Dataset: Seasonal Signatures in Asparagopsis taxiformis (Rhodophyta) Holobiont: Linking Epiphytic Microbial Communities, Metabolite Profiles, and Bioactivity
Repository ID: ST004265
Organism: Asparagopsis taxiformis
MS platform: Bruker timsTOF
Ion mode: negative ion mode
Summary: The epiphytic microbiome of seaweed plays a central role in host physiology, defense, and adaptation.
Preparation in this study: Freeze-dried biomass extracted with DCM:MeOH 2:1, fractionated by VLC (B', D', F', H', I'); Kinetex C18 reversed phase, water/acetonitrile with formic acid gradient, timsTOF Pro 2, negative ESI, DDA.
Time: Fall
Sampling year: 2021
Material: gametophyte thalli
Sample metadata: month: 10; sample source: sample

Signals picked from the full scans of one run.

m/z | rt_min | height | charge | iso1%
478.5953 | 6.70 | 2.0e3 | - | -
812.4651 | 6.70 | 1.6e3 | - | -
814.4628 | 6.70 | 1.5e3 | - | -
228.9320 | 6.72 | 4.8e3 | - | -
352.8494 | 6.72 | 2.8e3 | - | -
297.1526 | 6.72 | 2.1e3 | - | -
682.5791 | 6.74 | 4.4e3 | - | -
778.5620 | 6.74 | 3.9e3 | - | -
680.5809 | 6.74 | 3.6e3 | - | -
700.5142 | 6.74 | 3.5e3 | - | -
776.5633 | 6.74 | 3.2e3 | - | -
780.5592 | 6.74 | 2.9e3 | - | -
602.6534 | 6.74 | 2.8e3 | - | -
698.5173 | 6.74 | 2.7e3 | - | -
684.5773 | 6.74 | 2.6e3 | - | -
678.5840 | 6.74 | 2.1e3 | - | -
214.8939 | 6.74 | 1.6e3 | - | -
774.5650 | 6.74 | 1.6e3 | - | -
710.5148 | 6.74 | 1.5e3 | - | -
782.5582 | 6.74 | 1.2e3 | - | -
512.6843 | 6.76 | 5.1e3 | - | -
510.6860 | 6.76 | 3.5e3 | - | -
678.6264 | 6.76 | 3.4e3 | - | -
676.6300 | 6.76 | 3.0e3 | - | -
435.2783 | 6.76 | 2.7e3 | - | -
356.9170 | 6.76 | 2.2e3 | - | -
420.8479 | 6.76 | 1.3e3 | - | -
291.1997 | 6.79 | 6.7e3 | - | -
778.4413 | 6.79 | 5.8e3 | - | -
776.4433 | 6.79 | 4.9e3 | - | -
514.6818 | 6.79 | 3.6e3 | - | -
780.4398 | 6.79 | 3.6e3 | - | -
668.9568 | 6.79 | 3.2e3 | - | -
670.9545 | 6.79 | 2.0e3 | - | -
666.9596 | 6.79 | 1.9e3 | - | -
354.8473 | 6.79 | 1.5e3 | - | -
422.8468 | 6.79 | 1.5e3 | - | -
486.7678 | 6.82 | 7.2e3 | - | -
774.5131 | 6.82 | 6.3e3 | - | -
772.5145 | 6.82 | 5.6e3 | - | -
584.6866 | 6.82 | 5.2e3 | - | -
640.6087 | 6.82 | 5.0e3 | - | -
650.5995 | 6.82 | 4.6e3 | - | -
568.6907 | 6.82 | 4.6e3 | - | -
468.7559 | 6.82 | 3.8e3 | - | -
608.6609 | 6.82 | 3.8e3 | - | -
720.5321 | 6.82 | 3.8e3 | - | -
606.6615 | 6.82 | 3.5e3 | - | -
474.7503 | 6.82 | 3.4e3 | - | -
560.6788 | 6.82 | 3.3e3 | - | -
488.7661 | 6.82 | 3.1e3 | - | -
522.7400 | 6.82 | 2.7e3 | - | -
604.6588 | 6.82 | 2.5e3 | - | -
514.7788 | 6.82 | 1.7e3 | - | -
376.9080 | 6.82 | 1.5e3 | - | -
594.6426 | 6.85 | 5.8e3 | - | -
566.6913 | 6.85 | 4.4e3 | - | -
379.1898 | 6.85 | 3.4e3 | - | -
413.1104 | 6.85 | 3.3e3 | - | -
354.8645 | 6.85 | 2.9e3 | - | -
411.1129 | 6.85 | 2.8e3 | - | -
399.2187 | 6.85 | 2.6e3 | - | -
271.2277 | 6.85 | 2.5e3 | - | -
445.1621 | 6.85 | 2.5e3 | - | -
434.7731 | 6.85 | 2.3e3 | - | -
432.7750 | 6.85 | 2.1e3 | - | -
760.4910 | 6.85 | 1.5e3 | - | -
634.6170 | 6.88 | 2.7e3 | - | -
636.6153 | 6.88 | 2.2e3 | - | -
477.0844 | 6.88 | 1.5e3 | - | -
484.7880 | 6.91 | 7.0e3 | - | -
288.8366 | 6.91 | 6.8e3 | - | -
564.5973 | 6.91 | 6.8e3 | - | -
400.7485 | 6.91 | 6.0e3 | - | -
284.8409 | 6.91 | 6.0e3 | - | -
562.5993 | 6.91 | 5.7e3 | - | -
372.7540 | 6.91 | 5.7e3 | - | -
374.7522 | 6.91 | 5.2e3 | - | -
594.9634 | 6.91 | 4.9e3 | - | -
724.4490 | 6.91 | 4.5e3 | - | -
402.7469 | 6.91 | 4.2e3 | - | -
560.6004 | 6.91 | 3.6e3 | - | -
680.5016 | 6.91 | 3.4e3 | - | -
320.8231 | 6.91 | 3.4e3 | - | -
728.4447 | 6.91 | 3.0e3 | - | -
722.4516 | 6.91 | 2.8e3 | - | -
772.4352 | 6.91 | 2.6e3 | - | -
678.5023 | 6.91 | 2.4e3 | - | -
644.5231 | 6.91 | 2.4e3 | - | -
566.5955 | 6.91 | 2.3e3 | - | -
482.6731 | 6.91 | 2.1e3 | - | -
480.7929 | 6.91 | 2.1e3 | - | -
404.7442 | 6.91 | 2.0e3 | - | -
398.7505 | 6.91 | 1.9e3 | - | -
162.9201 | 6.91 | 1.3e3 | - | -
494.6319 | 6.93 | 6.7e3 | - | -
694.5777 | 6.93 | 6.2e3 | - | -
365.2333 | 6.93 | 6.1e3 | 1 | 31
648.7356 | 6.93 | 4.5e3 | - | -
492.6346 | 6.93 | 4.2e3 | - | -
